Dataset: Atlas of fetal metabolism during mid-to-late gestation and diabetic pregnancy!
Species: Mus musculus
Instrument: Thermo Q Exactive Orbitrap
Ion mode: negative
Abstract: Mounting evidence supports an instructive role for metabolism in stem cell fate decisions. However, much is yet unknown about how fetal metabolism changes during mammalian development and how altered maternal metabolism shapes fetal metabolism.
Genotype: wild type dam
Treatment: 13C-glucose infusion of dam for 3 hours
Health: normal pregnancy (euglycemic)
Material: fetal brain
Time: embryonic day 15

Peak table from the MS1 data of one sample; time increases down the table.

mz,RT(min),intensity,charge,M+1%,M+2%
986.1247,8.84,1.1e5,-,-,-
195.9682,8.84,5.6e4,-,-,-
179.9905,8.84,5.6e4,-,-,-
867.0864,8.84,5.5e4,-,-,-
172.0239,8.84,5.2e4,-,-,-
223.9931,8.84,5.2e4,-,-,-
180.0032,8.84,5.1e4,-,-,-
302.9999,8.84,4.9e4,-,-,-
94.9915,8.84,3.2e4,-,-,-
318.9773,8.84,3.0e4,-,-,-
332.0383,8.84,2.4e4,-,-,-
317.1456,8.84,2.3e4,-,-,-
350.0487,8.84,2.3e4,-,-,-
140.0532,8.89,2.1e5,-,-,-
340.9965,8.89,1.6e5,-,-,-
140.0324,8.89,1.5e5,-,-,-
139.9875,8.89,1.3e5,-,-,-
585.0516,8.89,1.2e5,-,-,-
351.0986,8.89,1.1e5,-,-,-
104.0330,8.89,9.8e4,-,-,-
726.0690,8.89,9.2e4,-,-,-
161.0076,8.89,4.9e4,-,-,-
182.9961,8.89,4.7e4,-,-,-
150.0296,8.89,4.4e4,-,-,-
464.0954,8.89,2.9e4,-,-,-
266.0875,8.94,2.1e5,-,-,-
87.0073,8.94,2.0e5,-,-,-
167.9959,8.94,2.0e5,-,-,-
303.0937,8.94,1.8e5,-,-,-
407.1062,8.94,1.8e5,-,-,-
233.0771,8.94,1.7e5,-,-,-
253.0493,8.94,1.6e5,-,-,-
295.0804,8.94,1.1e5,-,-,-
260.0881,8.94,1.1e5,-,-,-
295.9657,8.94,1.1e5,-,-,-
398.0513,8.94,1.1e5,-,-,-
334.1247,8.94,1.0e5,-,-,-
347.0388,8.94,9.3e4,-,-,-
201.0506,8.94,9.0e4,-,-,-
370.0804,8.94,8.9e4,-,-,-
447.0943,8.94,8.5e4,-,-,-
483.0754,8.94,7.8e4,-,-,-
240.0175,8.94,7.3e4,-,-,-
190.0345,8.94,7.2e4,-,-,-
140.0188,8.94,6.8e4,-,-,-
276.0829,8.94,6.4e4,-,-,-
274.1402,8.94,6.3e4,-,-,-
210.0068,8.94,6.3e4,-,-,-
362.0783,8.94,5.9e4,-,-,-
215.0317,8.94,5.8e4,-,-,-
371.0826,8.94,5.1e4,-,-,-
254.0527,8.94,4.8e4,-,-,-
177.0393,8.94,3.8e4,-,-,-
166.0167,8.94,3.8e4,-,-,-
160.0237,8.94,3.2e4,-,-,-
492.1171,8.94,2.9e4,-,-,-
444.0178,8.94,2.8e4,-,-,-
246.0724,8.99,2.2e5,-,-,-
283.0287,8.99,2.2e5,-,-,-
361.0061,8.99,2.0e5,-,-,-
140.0168,8.99,1.7e5,-,-,-
322.0438,8.99,1.7e5,-,-,-
342.0561,8.99,1.6e5,-,-,-
661.0441,8.99,1.2e5,-,-,-
520.0250,8.99,1.0e5,-,-,-
232.0211,8.99,1.0e5,-,-,-
179.0455,8.99,9.9e4,-,-,-
281.9357,8.99,9.6e4,-,-,-
182.9910,8.99,8.9e4,-,-,-
445.0808,8.99,7.4e4,-,-,-
328.0598,8.99,6.2e4,-,-,-
304.0701,8.99,5.0e4,-,-,-
210.0326,8.99,5.0e4,-,-,-
448.1118,8.99,3.8e4,-,-,-
194.9959,8.99,3.7e4,-,-,-
207.0442,8.99,3.6e4,-,-,-
78.9653,8.99,3.0e4,-,-,-
297.9546,9.05,2.1e5,-,-,-
179.0817,9.05,2.1e5,-,-,-
400.9885,9.05,1.9e5,-,-,-
394.0663,9.05,1.8e5,-,-,-
179.1201,9.05,1.7e5,-,-,-
364.0643,9.05,1.6e5,-,-,-
252.0384,9.05,1.4e5,-,-,-
320.9799,9.05,1.4e5,-,-,-
103.0022,9.05,1.3e5,-,-,-
618.0019,9.05,1.2e5,-,-,-
476.9834,9.05,1.2e5,-,-,-
179.0613,9.05,1.1e5,-,-,-
163.0235,9.05,1.0e5,-,-,-
379.0678,9.05,1.0e5,-,-,-
277.0843,9.05,1.0e5,-,-,-
96.9645,9.05,9.7e4,-,-,-
319.0359,9.05,8.4e4,-,-,-
336.0688,9.05,7.1e4,-,-,-
400.0404,9.05,6.8e4,-,-,-
396.0808,9.05,6.7e4,-,-,-
179.0227,9.05,6.3e4,-,-,-
225.0608,9.05,6.0e4,-,-,-
260.1244,9.05,4.8e4,-,-,-
311.1678,9.05,4.1e4,-,-,-
141.0176,9.05,3.9e4,-,-,-
236.9872,9.05,3.8e4,-,-,-
132.9901,9.05,3.8e4,-,-,-
205.0512,9.05,2.4e4,-,-,-
246.9609,9.05,2.2e4,-,-,-
387.1164,9.10,2.2e5,-,-,-
252.9235,9.10,2.1e5,-,-,-
203.0662,9.10,1.8e5,-,-,-
133.0065,9.10,1.6e5,-,-,-
264.0386,9.10,1.6e5,-,-,-
362.9953,9.10,1.4e5,-,-,-
71.0123,9.10,1.4e5,-,-,-
234.9127,9.10,1.3e5,-,-,-
122.9054,9.10,1.3e5,-,-,-
291.0117,9.10,1.0e5,-,-,-
98.9724,9.10,1.0e5,-,-,-
194.9166,9.10,1.0e5,-,-,-
440.0331,9.10,1.0e5,-,-,-
201.0369,9.10,1.0e5,-,-,-
318.9879,9.10,1.0e5,-,-,-
300.9777,9.10,1.0e5,-,-,-
287.9943,9.10,9.9e4,-,-,-
326.9879,9.10,9.8e4,-,-,-
175.9454,9.10,8.3e4,-,-,-
498.9667,9.10,7.8e4,-,-,-
715.9793,9.10,7.7e4,-,-,-
439.0845,9.10,6.8e4,-,-,-
268.9826,9.10,6.6e4,-,-,-
125.0229,9.10,6.5e4,-,-,-
261.0371,9.10,6.4e4,-,-,-
219.0351,9.10,6.3e4,-,-,-
133.0053,9.10,6.2e4,-,-,-
335.1004,9.10,6.1e4,-,-,-
596.9426,9.10,5.7e4,-,-,-
235.0128,9.10,5.6e4,-,-,-
239.0761,9.10,5.2e4,-,-,-
139.0056,9.10,5.0e4,-,-,-
270.9852,9.10,4.8e4,-,-,-
206.0659,9.10,4.7e4,-,-,-
523.9967,9.10,3.8e4,-,-,-
221.9833,9.10,3.7e4,-,-,-
245.0269,9.10,3.4e4,-,-,-
137.9391,9.10,3.3e4,-,-,-
135.0432,9.10,2.7e4,-,-,-
159.0285,9.10,2.7e4,-,-,-
196.9495,9.15,2.0e5,-,-,-
307.0064,9.15,2.0e5,-,-,-
299.0142,9.15,2.0e5,-,-,-
560.1384,9.15,1.8e5,-,-,-
133.0552,9.15,1.6e5,-,-,-
96.9786,9.15,1.5e5,-,-,-
314.8792,9.15,1.4e5,-,-,-
179.0262,9.15,1.4e5,-,-,-
134.9774,9.15,1.3e5,-,-,-
272.9233,9.15,1.2e5,-,-,-
455.9235,9.15,1.2e5,-,-,-
433.9412,9.15,1.1e5,-,-,-
158.9240,9.15,9.6e4,-,-,-
105.0179,9.15,9.1e4,-,-,-
255.9120,9.15,8.7e4,-,-,-
182.9548,9.15,8.3e4,-,-,-
398.9542,9.15,8.1e4,-,-,-
396.9906,9.15,7.8e4,-,-,-
362.0146,9.15,7.4e4,-,-,-
256.9093,9.15,5.3e4,-,-,-
294.9267,9.15,5.1e4,-,-,-
377.9207,9.15,5.1e4,-,-,-
336.8707,9.15,4.4e4,-,-,-
325.1836,9.15,3.7e4,-,-,-
379.9283,9.15,3.5e4,-,-,-
314.9046,9.20,2.1e5,-,-,-
275.0211,9.20,1.8e5,-,-,-
316.9531,9.20,1.8e5,1,35,-
276.0242,9.20,1.6e5,-,-,-
238.9760,9.20,1.5e5,-,-,-
137.0244,9.20,1.5e5,-,-,-
96.9933,9.20,1.2e5,-,-,-
352.8891,9.20,1.2e5,-,-,-
195.0167,9.20,8.5e4,-,-,-
416.9650,9.20,5.6e4,-,-,-
315.9569,9.20,4.9e4,-,-,-
119.0156,9.20,4.6e4,-,-,-
531.9178,9.20,4.3e4,-,-,-
394.8448,9.20,3.6e4,-,-,-
565.0100,9.20,2.4e4,-,-,-
216.9274,9.25,2.2e5,-,-,-
133.9988,9.25,1.8e5,-,-,-
133.9745,9.25,1.8e5,-,-,-
135.0020,9.25,1.4e5,-,-,-
135.0608,9.25,1.4e5,-,-,-
133.0170,9.25,1.4e5,-,-,-
231.9936,9.25,1.3e5,-,-,-
269.9771,9.25,1.3e5,-,-,-
412.8812,9.25,1.3e5,-,-,-
391.0222,9.25,1.1e5,-,-,-
134.0215,9.25,1.0e5,-,-,-
543.0281,9.25,9.4e4,-,-,-
134.0315,9.25,9.4e4,-,-,-
390.8993,9.25,9.4e4,-,-,-
133.0196,9.25,9.2e4,-,-,-
178.9895,9.25,8.7e4,-,-,-
232.9970,9.25,8.2e4,-,-,-
454.9751,9.25,6.7e4,-,-,-
135.0110,9.25,6.5e4,-,-,-
392.0256,9.25,6.4e4,-,-,-
133.0211,9.25,6.1e4,-,-,-
134.0372,9.25,6.0e4,-,-,-
136.0645,9.25,5.7e4,-,-,-
641.0054,9.25,5.7e4,-,-,-
136.0054,9.25,5.5e4,-,-,-
72.0157,9.25,5.5e4,-,-,-
305.0182,9.25,5.1e4,-,-,-
72.9915,9.25,4.6e4,-,-,-
412.8685,9.25,3.8e4,-,-,-
234.0003,9.25,3.6e4,-,-,-
480.9809,9.25,3.5e4,-,-,-
252.9723,9.25,3.5e4,-,-,-
406.0328,9.25,3.3e4,-,-,-
314.9646,9.25,3.3e4,-,-,-
379.0276,9.25,3.0e4,-,-,-
114.9698,9.25,3.0e4,-,-,-
134.9984,9.25,2.8e4,-,-,-
314.9793,9.25,2.3e4,-,-,-
387.0090,9.31,2.2e5,-,-,-
293.0458,9.31,2.2e5,-,-,-
388.0122,9.31,1.6e5,-,-,-
134.0584,9.31,1.5e5,-,-,-
389.0155,9.31,1.5e5,-,-,-
390.0190,9.31,1.4e5,-,-,-
294.0490,9.31,1.3e5,-,-,-
135.0377,9.31,8.7e4,-,-,-
349.0205,9.31,8.4e4,-,-,-
132.9918,9.31,8.4e4,-,-,-
295.0523,9.31,7.1e4,-,-,-
306.0216,9.31,6.3e4,-,-,-
417.0193,9.31,5.7e4,-,-,-
336.8864,9.31,4.8e4,-,-,-
304.0149,9.31,4.4e4,-,-,-
198.9166,9.31,4.3e4,-,-,-
434.8630,9.31,3.7e4,-,-,-
296.0555,9.31,3.5e4,-,-,-
418.9724,9.31,3.4e4,-,-,-
185.0265,9.31,3.3e4,-,-,-
502.0287,9.31,2.3e4,-,-,-
272.9468,9.31,2.2e4,-,-,-
380.0216,9.36,1.1e5,-,-,-
308.0568,9.36,9.7e4,-,-,-
135.0693,9.36,7.6e4,-,-,-
350.0238,9.36,4.9e4,-,-,-
207.0935,9.36,3.7e4,-,-,-
351.0273,9.36,3.4e4,-,-,-
146.0081,9.36,3.4e4,-,-,-
348.0246,9.36,3.0e4,-,-,-
216.9149,9.36,2.3e4,-,-,-
304.9907,9.41,1.8e5,-,-,-
319.0427,9.41,1.6e5,1,35,29
411.9945,9.41,1.2e5,-,-,-
535.0353,9.41,8.8e4,-,-,-
118.9501,9.41,7.2e4,-,-,-
328.9363,9.41,5.3e4,-,-,-
322.0527,9.41,4.3e4,-,-,-
207.0227,9.41,4.1e4,-,-,-
207.0031,9.41,3.7e4,-,-,-
206.9807,9.41,3.3e4,-,-,-
326.9726,9.41,3.3e4,-,-,-
426.9126,9.41,2.8e4,-,-,-
423.0212,9.47,1.9e5,-,-,-
182.8982,9.47,1.1e5,-,-,-
242.0331,9.47,8.8e4,-,-,-
289.1147,9.47,8.3e4,-,-,-
346.9467,9.47,8.1e4,-,-,-
283.5246,9.47,4.9e4,2,54,-
390.9536,9.47,4.7e4,-,-,-
422.0247,9.47,4.2e4,-,-,-
135.0330,9.47,4.2e4,-,-,-
290.1181,9.47,4.0e4,-,-,-
304.9813,9.47,3.6e4,-,-,-
228.9955,9.47,3.6e4,-,-,-
665.2130,9.47,3.3e4,-,-,-
298.0455,9.47,3.1e4,-,-,-
180.9509,9.47,2.6e4,-,-,-
307.1503,9.47,2.3e4,-,-,-
426.0628,9.47,2.3e4,-,-,-
291.1215,9.47,2.2e4,-,-,-
364.9574,9.47,2.1e4,-,-,-
282.0196,9.52,1.1e5,2,47,-
152.9849,9.52,6.0e4,-,-,-
283.0226,9.52,4.4e4,-,-,-
365.9891,9.52,3.7e4,-,-,-
207.0041,9.52,3.7e4,-,-,-
207.0240,9.52,3.7e4,-,-,-
166.0213,9.52,2.8e4,-,-,-
127.0499,9.52,1.7e4,-,-,-
114.9566,9.52,1.6e4,-,-,-
293.9684,9.58,1.1e5,-,-,-
500.9706,9.58,7.3e4,-,-,-
723.9093,9.58,6.8e4,1,33,-
135.0450,9.58,6.7e4,-,-,-
546.5007,9.58,5.3e4,-,-,-
126.0017,9.58,3.7e4,-,-,-
79.9556,9.58,3.4e4,-,-,-
707.0635,9.58,3.1e4,-,-,-
506.0367,9.58,3.0e4,-,-,-
178.9021,9.58,2.9e4,-,-,-
371.9452,9.58,2.8e4,-,-,-
701.9401,9.58,2.3e4,-,-,-
645.9214,9.58,2.2e4,-,-,-
166.0649,9.58,1.7e4,-,-,-
139.0135,9.58,1.7e4,-,-,-
323.0279,9.58,1.7e4,-,-,-
625.9324,9.63,2.0e5,1,34,19
252.4899,9.63,1.7e5,-,-,-
425.0795,9.63,1.2e5,-,-,-
543.9331,9.63,1.1e5,1,16,-
545.9664,9.63,1.0e5,1,25,-
511.0032,9.63,1.0e5,-,-,-
194.9047,9.63,9.8e4,-,-,-
284.9775,9.63,9.7e4,-,-,-
510.0002,9.63,9.7e4,-,-,-
570.9618,9.63,9.5e4,1,30,-
565.9593,9.63,9.4e4,2,43,-
276.9800,9.63,9.2e4,2,26,-
182.9546,9.63,7.5e4,-,-,-
576.9465,9.63,7.1e4,2,64,-
609.0860,9.63,6.5e4,-,-,-
505.6855,9.63,4.9e4,3,120,-
536.0675,9.63,4.9e4,-,-,-
449.0322,9.63,4.5e4,-,-,-
271.9992,9.63,4.1e4,-,-,-
641.9106,9.63,3.6e4,-,-,-
312.4632,9.63,3.5e4,-,-,-
532.9737,9.63,3.4e4,-,-,-
583.9640,9.63,3.4e4,-,-,-
392.9026,9.63,3.3e4,-,-,-
781.4557,9.63,3.0e4,-,-,-
153.9967,9.63,2.9e4,-,-,-
369.9562,9.63,2.6e4,-,-,-
184.9513,9.63,2.5e4,-,-,-
126.4976,9.63,2.4e4,-,-,-
465.4746,9.63,2.3e4,-,-,-
195.9816,9.63,2.3e4,-,-,-
631.0560,9.63,1.9e4,-,-,-
565.9146,9.63,1.8e4,-,-,-
265.9831,9.63,1.8e4,-,-,-
143.9142,9.63,1.5e4,-,-,-
362.0499,9.68,2.2e5,1,14,-
134.0457,9.68,1.3e5,-,-,-
338.9877,9.68,6.8e4,-,-,-
528.4574,9.68,6.4e4,-,-,-
505.9555,9.68,5.1e4,-,-,-
647.9142,9.68,5.0e4,-,-,-
372.0345,9.68,4.6e4,-,-,-
524.9599,9.68,4.4e4,-,-,-
456.0205,9.68,4.3e4,-,-,-
135.0235,9.68,4.2e4,-,-,-
505.8577,9.68,3.9e4,-,-,-
535.9449,9.68,3.3e4,-,-,-
308.9776,9.68,3.2e4,-,-,-
264.9745,9.68,3.2e4,-,-,-
310.9876,9.68,2.9e4,-,-,-
587.9364,9.68,2.8e4,-,-,-
346.0548,9.68,2.6e4,-,-,-
538.9465,9.68,2.3e4,-,-,-
480.9700,9.68,2.0e4,-,-,-
249.1489,9.68,1.9e4,-,-,-
561.9439,9.68,1.7e4,-,-,-
668.9762,9.68,1.6e4,-,-,-
175.0348,9.74,2.2e5,-,-,-
176.0382,9.74,1.4e5,-,-,-
132.0288,9.74,1.0e5,-,-,-
549.9368,9.74,8.7e4,1,33,-
177.0417,9.74,8.1e4,-,-,-
254.9904,9.74,8.0e4,-,-,-
317.0981,9.74,6.9e4,-,-,-
467.0429,9.74,6.7e4,-,-,-
135.0108,9.74,6.6e4,-,-,-
135.0709,9.74,6.5e4,-,-,-
766.0165,9.74,4.8e4,-,-,-
388.9646,9.74,4.0e4,-,-,-
178.0449,9.74,3.8e4,-,-,-
416.9650,9.74,3.0e4,-,-,-
748.0535,9.74,3.0e4,-,-,-
182.9462,9.74,2.4e4,-,-,-
264.0386,9.79,1.6e5,-,-,-
339.0352,9.79,5.5e4,-,-,-
393.0067,9.79,5.3e4,-,-,-
363.0188,9.79,5.2e4,-,-,-
230.9958,9.79,4.4e4,-,-,-
519.0504,9.79,4.1e4,-,-,-
373.0992,9.79,3.7e4,-,-,-
742.0668,9.79,2.8e4,-,-,-
770.0257,9.79,2.8e4,-,-,-
787.9881,9.79,2.7e4,-,-,-
160.9608,9.79,2.5e4,-,-,-
522.0603,9.79,2.4e4,-,-,-
336.9990,9.79,2.0e4,-,-,-
260.8588,9.79,1.9e4,-,-,-
182.9763,9.79,1.8e4,-,-,-
282.0283,9.79,1.6e4,-,-,-
